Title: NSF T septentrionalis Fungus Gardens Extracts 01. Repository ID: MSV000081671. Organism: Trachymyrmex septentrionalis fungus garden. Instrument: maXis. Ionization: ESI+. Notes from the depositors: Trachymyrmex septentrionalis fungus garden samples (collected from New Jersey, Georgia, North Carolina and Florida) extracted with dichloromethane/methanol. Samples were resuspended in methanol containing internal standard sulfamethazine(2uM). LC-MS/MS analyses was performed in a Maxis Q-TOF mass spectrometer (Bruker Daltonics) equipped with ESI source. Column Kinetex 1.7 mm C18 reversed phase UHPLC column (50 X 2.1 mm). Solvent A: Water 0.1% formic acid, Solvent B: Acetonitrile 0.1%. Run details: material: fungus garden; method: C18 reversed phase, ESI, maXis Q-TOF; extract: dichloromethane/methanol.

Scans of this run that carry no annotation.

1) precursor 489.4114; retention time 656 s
489.4137 [100]
487.3957 [61]
486.4066 [13]
269.2354 [12]
214.1662 [11]
285.2570 [9]
486.4873 [9]
255.2128 [9]
439.4278 [8]
440.4359 [7]

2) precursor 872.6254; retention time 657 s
872.6246 [100]
593.2711 [11]
869.6541 [10]
870.5931 [9]
220.0346 [7]
869.6116 [7]
754.5281 [6]
380.1685 [6]
501.4116 [5]
283.2698 [5]

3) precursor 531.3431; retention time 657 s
432.2377 [100]
404.2433 [77]
433.2438 [58]
167.9937 [15]
434.2444 [14]
405.2411 [9]
326.3443 [8]
528.4208 [8]
376.3724 [7]
230.2040 [7]

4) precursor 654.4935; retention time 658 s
308.2943 [100]
309.3026 [55]
652.5158 [10]
291.3121 [9]
571.4879 [9]
207.1215 [8]
488.3418 [8]
358.1610 [8]
328.2572 [7]
356.3013 [7]

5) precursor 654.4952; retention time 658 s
308.2956 [100]
309.2991 [30]
306.2737 [20]
516.1883 [9]
517.5137 [9]
221.2257 [9]
264.2437 [9]
307.2720 [8]
652.5056 [8]
463.2399 [8]

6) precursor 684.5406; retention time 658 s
384.3271 [100]
241.0732 [62]
259.2413 [49]
669.4053 [37]
239.0535 [34]
670.3984 [32]
221.0433 [30]
260.2456 [28]
223.0652 [26]
257.2347 [24]

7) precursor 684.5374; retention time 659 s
384.3251 [100]
241.0688 [48]
385.3269 [40]
259.2422 [33]
223.0600 [27]
684.5328 [26]
669.4041 [16]
239.0550 [14]
257.2227 [14]
565.3486 [14]

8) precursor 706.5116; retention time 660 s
706.5179 [100]
579.3583 [37]
362.3420 [16]
453.2116 [15]
703.5256 [15]
580.3684 [15]
691.4900 [14]
327.0786 [14]
704.4905 [13]
454.2195 [10]

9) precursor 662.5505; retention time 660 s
380.3539 [100]
362.3416 [83]
364.3605 [56]
363.3456 [41]
381.3524 [33]
185.1316 [23]
173.1305 [22]
247.1726 [16]
208.9895 [16]
365.3663 [16]

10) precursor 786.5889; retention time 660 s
786.5860 [100]
784.5750 [17]
674.4743 [10]
309.2849 [9]
297.0927 [6]
783.5939 [6]
673.4539 [5]
783.5468 [5]
308.2943 [4]
195.0115 [4]

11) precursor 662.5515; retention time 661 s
364.3571 [100]
380.3520 [99]
362.3421 [82]
363.3422 [29]
381.3538 [24]
255.2071 [19]
523.4639 [18]
170.0983 [17]
246.2266 [17]
380.2623 [15]

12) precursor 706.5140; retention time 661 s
706.5135 [100]
579.3568 [68]
580.3628 [46]
453.2205 [35]
327.0796 [19]
454.2175 [17]
691.4831 [16]
362.3366 [15]
645.5161 [11]
704.4226 [9]

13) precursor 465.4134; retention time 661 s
465.4137 [100]
463.3987 [88]
462.3800 [23]
247.2389 [15]
204.1767 [15]
463.4648 [13]
345.3448 [13]
377.3174 [12]
334.3488 [12]
206.2043 [12]

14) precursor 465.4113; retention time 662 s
465.4107 [100]
463.4002 [47]
415.4323 [35]
462.4108 [25]
289.2856 [23]
259.2089 [19]
344.3388 [14]
203.0659 [14]
245.1915 [14]
386.3742 [13]

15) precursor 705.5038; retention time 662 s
579.3608 [100]
705.5042 [93]
453.2260 [50]
580.3615 [44]
327.0780 [42]
703.5084 [31]
251.0470 [20]
455.2251 [17]
565.3817 [16]
645.5154 [16]

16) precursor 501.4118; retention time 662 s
501.4122 [100]
499.3992 [30]
247.1529 [14]
498.5045 [13]
499.4861 [12]
205.1067 [11]
498.3832 [10]
417.2918 [9]
229.1956 [9]
499.2315 [8]

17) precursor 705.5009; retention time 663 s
705.5053 [100]
579.3564 [90]
580.3591 [84]
453.2220 [83]
327.0815 [42]
566.3499 [33]
215.0484 [32]
454.2216 [29]
362.3408 [27]
703.4617 [26]

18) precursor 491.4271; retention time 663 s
491.4299 [100]
489.4121 [61]
223.1543 [37]
488.4194 [32]
489.3174 [25]
401.2340 [20]
275.2856 [20]
410.4373 [19]
176.0580 [18]
289.2924 [17]

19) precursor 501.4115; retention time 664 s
501.4117 [100]
499.3993 [78]
312.3282 [44]
231.1228 [19]
498.5079 [18]
334.2744 [17]
427.4339 [15]
258.1404 [14]
449.4213 [12]
218.1047 [12]

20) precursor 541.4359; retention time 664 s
401.2787 [100]
541.4425 [51]
539.4181 [37]
208.0956 [26]
290.1624 [26]
275.1335 [19]
218.1561 [18]
183.1151 [17]
284.3018 [17]
457.1580 [16]

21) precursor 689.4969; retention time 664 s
689.5005 [100]
577.3688 [38]
386.3424 [25]
565.3423 [16]
579.3860 [13]
578.3730 [11]
241.0681 [9]
439.2094 [9]
239.0588 [8]
687.5609 [8]

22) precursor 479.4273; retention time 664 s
479.4265 [100]
477.4102 [94]
341.2845 [13]
476.3969 [13]
250.2561 [12]
256.2090 [11]
429.4378 [11]
220.2136 [10]
435.4810 [10]
315.3073 [9]

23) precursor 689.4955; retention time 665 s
689.4968 [100]
577.3693 [23]
578.3733 [14]
565.3421 [13]
579.3763 [11]
465.2423 [11]
687.5393 [9]
387.3439 [8]
687.5746 [8]
686.5476 [8]

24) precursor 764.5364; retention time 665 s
705.5067 [100]
579.3619 [92]
706.5058 [69]
580.3545 [35]
707.5099 [25]
453.2159 [24]
246.1255 [12]
318.1559 [10]
762.9952 [10]
581.3588 [9]

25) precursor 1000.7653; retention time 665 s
307.2626 [100]
308.2650 [22]
482.4594 [7]
997.6509 [7]
1000.7700 [6]
359.0359 [5]
179.1197 [5]
302.9930 [5]
290.1776 [5]
784.5267 [5]

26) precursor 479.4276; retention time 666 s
479.4258 [100]
477.4210 [86]
476.3877 [30]
191.1758 [17]
427.4375 [16]
477.3114 [15]
429.4514 [14]
199.9668 [14]
338.2868 [13]
463.5048 [13]

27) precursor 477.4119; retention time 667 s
477.4142 [100]
475.3972 [25]
191.1790 [22]
189.1676 [22]
386.3922 [13]
215.1845 [13]
331.3271 [12]
203.2443 [12]
241.2027 [11]
309.2534 [10]

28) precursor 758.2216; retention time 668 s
299.0622 [100]
359.0314 [92]
415.0367 [62]
281.0507 [54]
341.0201 [53]
355.0699 [50]
300.0625 [38]
225.0425 [28]
239.0968 [23]
503.1057 [22]

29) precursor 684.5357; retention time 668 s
384.3285 [100]
385.3325 [24]
259.2415 [24]
681.5298 [8]
386.3271 [7]
682.5285 [7]
308.2956 [5]
327.0800 [5]
453.2166 [5]
558.2808 [5]

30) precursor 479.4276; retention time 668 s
479.4286 [100]
477.4049 [63]
223.0628 [46]
193.1986 [34]
429.4356 [33]
219.2134 [25]
476.3841 [23]
191.1413 [23]
476.4316 [22]
428.4458 [21]

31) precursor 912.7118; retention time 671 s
307.2632 [100]
308.2650 [16]
912.7105 [4]
351.2905 [3]

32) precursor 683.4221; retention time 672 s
308.2954 [100]
479.2364 [49]
605.3718 [36]
384.3280 [36]
558.2909 [35]
579.3552 [31]
327.0762 [30]
683.4232 [28]
259.2411 [22]
557.2803 [21]

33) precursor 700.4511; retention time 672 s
683.4243 [100]
579.3630 [71]
684.4249 [48]
557.2761 [48]
322.1660 [39]
605.3771 [38]
434.2911 [30]
304.1538 [22]
580.3624 [17]
479.2392 [16]

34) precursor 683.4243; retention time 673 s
308.2943 [100]
453.2166 [65]
683.4207 [51]
605.3784 [37]
479.2329 [35]
384.3277 [33]
557.2909 [31]
480.2341 [23]
579.3621 [20]
327.0800 [18]

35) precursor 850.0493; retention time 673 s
808.0015 [100]
847.6443 [26]
809.0285 [8]
808.9872 [6]
429.0801 [6]
256.9893 [6]
846.6199 [6]
559.3711 [6]
847.4705 [6]
847.5104 [6]

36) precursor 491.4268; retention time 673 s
491.4308 [100]
489.4184 [73]
263.1695 [22]
284.2969 [15]
356.3225 [15]
357.3899 [15]
408.7891 [14]
355.3256 [14]
259.2407 [13]
222.1354 [13]

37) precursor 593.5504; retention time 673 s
283.2614 [100]
311.3089 [62]
227.1973 [35]
424.3210 [34]
554.3256 [29]
217.0461 [28]
226.2149 [25]
309.1167 [25]
205.1584 [24]
252.2347 [22]

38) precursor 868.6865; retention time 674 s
307.2629 [100]
308.2699 [14]
475.4014 [6]
472.4443 [4]
477.4120 [4]
865.0945 [4]
476.3793 [3]
868.6965 [3]

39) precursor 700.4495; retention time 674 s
683.4230 [100]
605.3682 [61]
579.3642 [42]
557.2826 [41]
350.1582 [41]
684.4233 [33]
286.1465 [31]
462.2827 [26]
580.3632 [22]
434.2922 [18]

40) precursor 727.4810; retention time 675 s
727.4834 [100]
706.5002 [4]
580.3689 [3]
707.5023 [3]
207.0810 [2]
211.1187 [2]
283.2069 [2]
725.4664 [2]
208.1078 [1]
450.3014 [1]

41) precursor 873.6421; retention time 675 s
873.6429 [100]
477.4103 [26]
479.4260 [25]
307.2630 [15]
308.2683 [11]
478.4077 [8]
480.4263 [6]
309.2687 [6]
481.4470 [4]
340.9308 [4]

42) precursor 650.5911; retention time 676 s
308.2950 [100]
283.1801 [41]
396.4181 [41]
175.0470 [26]
223.1507 [25]
225.1037 [24]
199.0721 [23]
648.5302 [22]
327.2881 [20]
509.2739 [20]

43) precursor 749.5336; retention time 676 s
749.5238 [100]
305.0942 [16]
746.5974 [14]
448.2373 [12]
185.1370 [12]
687.5861 [11]
627.5378 [11]
454.3835 [10]
747.4829 [10]
250.1581 [10]

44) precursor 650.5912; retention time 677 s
308.2953 [100]
283.1749 [56]
647.4938 [40]
364.3540 [26]
239.1466 [23]
252.2271 [20]
321.2254 [20]
396.4152 [19]
251.1142 [17]
185.1314 [16]

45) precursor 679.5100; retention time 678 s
308.2955 [100]
225.0906 [66]
251.1052 [48]
677.4396 [29]
362.3444 [26]
363.3493 [25]
309.3096 [21]
289.1642 [18]
226.0997 [17]
223.1029 [16]

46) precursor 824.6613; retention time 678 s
307.2638 [100]
308.2665 [20]
309.2712 [8]
351.2855 [6]
705.5168 [6]
448.2363 [4]
821.6206 [4]
219.1674 [4]
762.4624 [4]
255.2451 [4]

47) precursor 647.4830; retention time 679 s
225.0891 [100]
227.1073 [82]
251.1068 [61]
187.0748 [60]
265.1243 [34]
253.1250 [32]
226.0943 [29]
647.4896 [29]
223.1144 [23]
308.2928 [20]

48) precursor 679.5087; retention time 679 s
308.2917 [100]
607.4005 [39]
551.3309 [35]
251.1079 [32]
552.3369 [19]
445.3489 [18]
677.4011 [17]
378.3506 [17]
553.3358 [16]
309.2878 [15]

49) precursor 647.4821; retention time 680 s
225.0927 [100]
187.0762 [54]
251.1047 [49]
227.1083 [42]
308.2887 [33]
183.0834 [31]
239.1058 [21]
211.0821 [20]
252.1094 [17]
283.1767 [17]

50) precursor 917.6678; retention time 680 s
917.6696 [100]
309.2719 [19]
913.7667 [10]
195.0915 [10]
210.0895 [9]
273.2046 [9]
176.1637 [8]
468.3047 [8]
789.9935 [8]
217.1027 [8]

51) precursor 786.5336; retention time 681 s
607.3911 [100]
551.3278 [82]
608.3925 [41]
663.4562 [41]
495.2655 [36]
552.3335 [25]
496.2625 [11]
609.3976 [8]
553.3329 [8]
308.2990 [6]

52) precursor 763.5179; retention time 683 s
705.5000 [100]
579.3612 [31]
706.5156 [30]
664.3127 [26]
665.3284 [20]
760.5745 [20]
552.3186 [17]
580.3502 [16]
551.3276 [14]
721.3987 [14]

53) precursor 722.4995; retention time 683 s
551.3282 [100]
607.3918 [80]
495.2668 [47]
685.4352 [30]
705.5010 [30]
608.3925 [28]
552.3316 [28]
579.3564 [22]
496.2692 [21]
663.4525 [20]

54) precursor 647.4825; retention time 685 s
225.0916 [100]
251.1076 [63]
187.0740 [39]
227.1075 [37]
211.0744 [24]
183.0781 [18]
319.1680 [18]
239.1069 [14]
203.1826 [13]
647.4877 [13]

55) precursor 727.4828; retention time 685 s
727.4824 [100]
685.4363 [6]
686.4387 [2]
551.3214 [2]
707.4919 [1]
580.3685 [1]
495.2673 [1]
249.2567 [1]
688.3901 [1]
552.3444 [1]

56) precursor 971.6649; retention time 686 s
971.6667 [100]
968.7480 [5]
967.7360 [4]
904.6022 [3]
645.3658 [2]
492.4120 [2]
608.5805 [2]
689.5684 [2]
299.2510 [2]
355.1537 [2]

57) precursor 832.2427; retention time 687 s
355.0700 [100]
829.6157 [45]
299.0637 [32]
359.0316 [28]
415.0402 [23]
239.0924 [21]
356.0701 [20]
357.0663 [17]
830.6186 [17]
281.0513 [16]

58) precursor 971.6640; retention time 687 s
971.6664 [100]
968.7547 [13]
967.7271 [6]
969.7488 [6]
501.2363 [3]
211.0934 [3]
237.0014 [2]
270.2826 [2]
949.9916 [2]
378.0759 [2]

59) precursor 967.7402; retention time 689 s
309.2775 [100]
967.7515 [86]
312.3071 [67]
607.5800 [44]
310.2866 [35]
299.2530 [30]
730.4585 [30]
430.3592 [28]
376.1696 [27]
203.1183 [26]

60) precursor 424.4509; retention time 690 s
424.4542 [100]
368.3863 [13]
422.3705 [6]
186.0993 [5]
275.1171 [5]
338.1882 [4]
186.1834 [3]
395.1295 [2]
422.2018 [2]

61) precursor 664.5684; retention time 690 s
364.3596 [100]
365.3589 [43]
496.2746 [36]
366.3565 [26]
371.2439 [24]
362.3474 [24]
551.3250 [24]
189.1620 [21]
661.4850 [20]
398.4011 [19]

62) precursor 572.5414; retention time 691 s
312.3289 [100]
502.4997 [76]
503.4962 [50]
313.3322 [45]
570.4909 [45]
572.5385 [23]
297.0464 [23]
570.4359 [20]
308.2941 [19]
405.3555 [19]

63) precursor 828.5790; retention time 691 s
355.0733 [100]
299.0633 [51]
705.4906 [45]
415.0339 [31]
706.5085 [29]
239.0949 [27]
579.3555 [22]
225.0426 [21]
826.4406 [20]
477.3221 [17]

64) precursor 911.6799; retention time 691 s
911.6833 [100]
356.0702 [17]
359.0305 [16]
907.6371 [13]
908.6779 [12]
309.2779 [12]
310.2812 [12]
334.1582 [11]
344.1600 [11]
285.9985 [10]

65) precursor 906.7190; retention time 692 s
309.2781 [100]
255.2321 [63]
239.0900 [29]
360.0321 [24]
281.2442 [24]
429.0803 [22]
283.2604 [22]
225.0476 [22]
240.0921 [19]
415.0372 [19]

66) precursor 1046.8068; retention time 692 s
309.2797 [100]
307.2629 [59]
310.2820 [47]
1046.8074 [23]
308.2666 [16]
439.3486 [11]
311.2932 [10]
351.3036 [10]
632.9529 [6]
309.3602 [6]

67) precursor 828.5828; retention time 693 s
355.0688 [100]
705.4945 [71]
415.0470 [54]
299.0603 [53]
706.5027 [35]
223.0706 [27]
579.3696 [27]
225.0392 [26]
826.6271 [26]
477.3247 [25]

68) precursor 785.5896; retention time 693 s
785.5900 [100]
727.4932 [24]
308.2981 [11]
706.4967 [9]
783.5201 [9]
782.0422 [8]
633.4050 [8]
268.2682 [7]
329.1736 [7]
783.8796 [7]

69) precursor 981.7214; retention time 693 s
981.7234 [100]
307.2640 [19]
907.6144 [13]
979.7141 [12]
253.1110 [11]
284.2672 [11]
237.2166 [10]
415.0341 [10]
529.4440 [9]
645.5786 [9]

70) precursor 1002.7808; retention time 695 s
309.2784 [100]
307.2632 [75]
308.2662 [32]
1002.7885 [12]
310.2806 [10]
355.0702 [10]
359.0260 [9]
356.0728 [7]
360.0349 [6]
371.1026 [6]

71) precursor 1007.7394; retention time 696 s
1007.7354 [100]
309.2762 [20]
310.2820 [17]
307.2634 [16]
308.2646 [11]
1005.6829 [5]
1003.7731 [3]
406.1920 [3]
1004.7818 [3]
311.2893 [2]

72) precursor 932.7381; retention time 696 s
307.2618 [100]
283.2628 [80]
284.2655 [19]
308.2647 [16]
481.4339 [13]
932.7311 [10]
309.2828 [9]
479.4282 [7]
281.2481 [5]
231.1125 [5]

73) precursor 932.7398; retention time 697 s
283.2638 [100]
307.2643 [83]
308.2610 [25]
932.7336 [23]
281.2464 [13]
284.2719 [12]
479.4266 [12]
928.6431 [9]
178.1695 [8]
309.2756 [7]

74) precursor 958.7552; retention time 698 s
309.2787 [100]
307.2629 [74]
310.2820 [19]
308.2699 [17]
441.3636 [5]
273.2594 [4]
899.7134 [4]
353.3014 [4]
439.3409 [4]
311.2944 [3]

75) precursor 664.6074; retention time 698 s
364.3564 [100]
283.1761 [26]
649.4363 [20]
328.1794 [16]
270.2480 [16]
661.5780 [14]
650.4409 [14]
441.4009 [12]
177.1106 [12]
329.2991 [12]

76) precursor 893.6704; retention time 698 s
893.6692 [100]
284.2657 [14]
283.2640 [12]
891.7466 [6]
281.2468 [6]
649.4833 [4]
233.1120 [4]
727.4686 [4]
890.7247 [4]
309.2702 [3]

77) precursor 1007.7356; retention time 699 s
1007.7421 [100]
309.2756 [24]
307.2654 [16]
406.1836 [16]
310.2784 [10]
308.2635 [10]
1005.7226 [10]
1004.7924 [8]
695.5155 [6]
1004.5543 [5]

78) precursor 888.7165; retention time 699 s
283.2643 [100]
307.2642 [66]
309.2778 [39]
284.2674 [35]
281.2459 [23]
885.6505 [23]
310.2808 [13]
888.7112 [11]
886.6655 [11]
282.2472 [8]

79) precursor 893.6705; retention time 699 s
893.6706 [100]
283.2616 [14]
307.2637 [9]
284.2672 [7]
308.2661 [6]
891.6967 [5]
309.2769 [5]
891.6655 [4]
595.4691 [4]
311.2964 [3]

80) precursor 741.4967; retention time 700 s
741.5012 [100]
362.3408 [6]
739.5712 [6]
343.2925 [5]
209.0203 [5]
391.2770 [5]
685.4996 [5]
687.1376 [4]
399.3383 [4]
709.4121 [4]

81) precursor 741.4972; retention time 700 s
741.4976 [100]
739.4356 [7]
362.3437 [7]
429.2778 [5]
330.2701 [5]
203.0175 [5]
699.4500 [4]
737.5621 [4]
323.2341 [4]
679.4636 [4]

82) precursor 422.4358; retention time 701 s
422.4360 [100]
420.3593 [18]
370.2537 [7]
420.4651 [7]
179.9904 [5]
336.2818 [5]
258.1086 [5]
313.3370 [4]
340.3536 [4]
341.3686 [4]

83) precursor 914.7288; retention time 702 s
309.2783 [100]
307.2628 [94]
310.2827 [22]
308.2661 [12]
914.7219 [6]
311.2869 [3]

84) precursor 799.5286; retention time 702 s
799.5287 [100]
797.5259 [12]
796.4830 [7]
767.4841 [6]
196.0098 [6]
635.5100 [6]
797.5975 [6]
727.5121 [5]
769.5007 [5]
728.5048 [5]

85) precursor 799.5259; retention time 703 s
799.5275 [100]
767.5012 [7]
195.0031 [7]
197.0153 [6]
744.1739 [5]
769.5095 [5]
369.3498 [4]
631.9631 [4]
444.2154 [4]
489.4172 [4]

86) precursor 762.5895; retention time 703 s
762.5872 [100]
705.5042 [69]
650.4610 [37]
579.3605 [36]
453.2221 [21]
706.5018 [21]
651.4622 [20]
760.5330 [14]
382.2299 [13]
241.1883 [12]

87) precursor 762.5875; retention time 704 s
762.5921 [100]
705.4998 [87]
706.5061 [32]
579.3660 [25]
454.2126 [19]
580.3692 [18]
453.2200 [18]
606.4648 [17]
505.4633 [17]
759.5642 [15]

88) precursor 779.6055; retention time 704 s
779.6047 [100]
719.5163 [52]
693.9901 [18]
309.2712 [14]
308.3047 [13]
579.3604 [12]
593.3654 [12]
721.5382 [9]
267.1046 [8]
720.5331 [8]

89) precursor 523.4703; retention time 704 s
523.4625 [100]
520.4809 [21]
354.3185 [8]
386.3416 [8]
167.9868 [7]
521.4552 [7]
367.3518 [6]
504.4434 [6]
257.1352 [5]
441.3256 [5]

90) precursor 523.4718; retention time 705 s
523.4700 [100]
520.4891 [16]
521.4807 [13]
411.4479 [11]
520.5737 [9]
269.3008 [8]
272.2440 [7]
520.3800 [7]
268.2691 [6]
461.3795 [6]

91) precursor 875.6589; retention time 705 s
875.6581 [100]
309.2802 [13]
311.2951 [5]
872.1776 [4]
873.6581 [4]
375.2788 [4]
310.2862 [4]
307.2632 [3]
873.6010 [3]
312.2957 [3]

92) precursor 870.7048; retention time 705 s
309.2776 [100]
307.2640 [78]
308.2693 [19]
310.2805 [18]
311.2934 [8]
337.3106 [6]
307.2072 [4]
870.7112 [4]
190.1552 [4]
866.6054 [4]

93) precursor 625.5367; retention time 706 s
625.5374 [100]
623.5343 [12]
303.3023 [8]
359.0295 [8]
310.3008 [8]
271.1068 [7]
215.0445 [7]
588.3943 [7]
554.5283 [6]
623.0891 [5]

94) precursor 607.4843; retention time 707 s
271.1087 [100]
215.0476 [96]
440.3229 [22]
293.0627 [18]
187.0152 [18]
365.2074 [17]
437.1776 [16]
272.1114 [16]
310.2996 [15]
404.3920 [15]

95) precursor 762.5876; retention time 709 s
762.5866 [100]
650.4606 [31]
651.4631 [19]
652.4713 [14]
362.2045 [12]
705.5012 [12]
606.4622 [12]
453.2085 [8]
538.3397 [8]
269.2462 [7]

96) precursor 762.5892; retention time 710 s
762.5906 [100]
650.4691 [21]
705.5009 [14]
579.3582 [11]
760.5779 [9]
651.4591 [9]
651.4963 [8]
593.4016 [6]
538.3446 [6]
605.4543 [6]

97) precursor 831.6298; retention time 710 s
831.6309 [100]
309.2766 [7]
267.0871 [5]
308.2633 [4]
311.2891 [3]
415.0443 [3]
828.4591 [3]
275.1595 [3]
286.0046 [3]
310.2819 [3]

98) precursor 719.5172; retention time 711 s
719.5126 [100]
453.2209 [84]
593.3759 [39]
705.5064 [35]
579.3672 [32]
467.2334 [25]
717.4861 [20]
595.3817 [19]
580.3768 [19]
327.0772 [17]

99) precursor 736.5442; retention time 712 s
579.3555 [100]
719.5220 [87]
720.5222 [85]
593.3800 [84]
308.2945 [57]
362.3399 [51]
453.2296 [40]
580.3593 [37]
734.5232 [27]
721.5154 [24]

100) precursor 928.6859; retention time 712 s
928.6821 [100]
926.6997 [16]
925.7221 [10]
363.1598 [6]
356.0669 [6]
380.1714 [6]
816.5594 [6]
268.0924 [6]
371.0984 [5]
814.5403 [5]
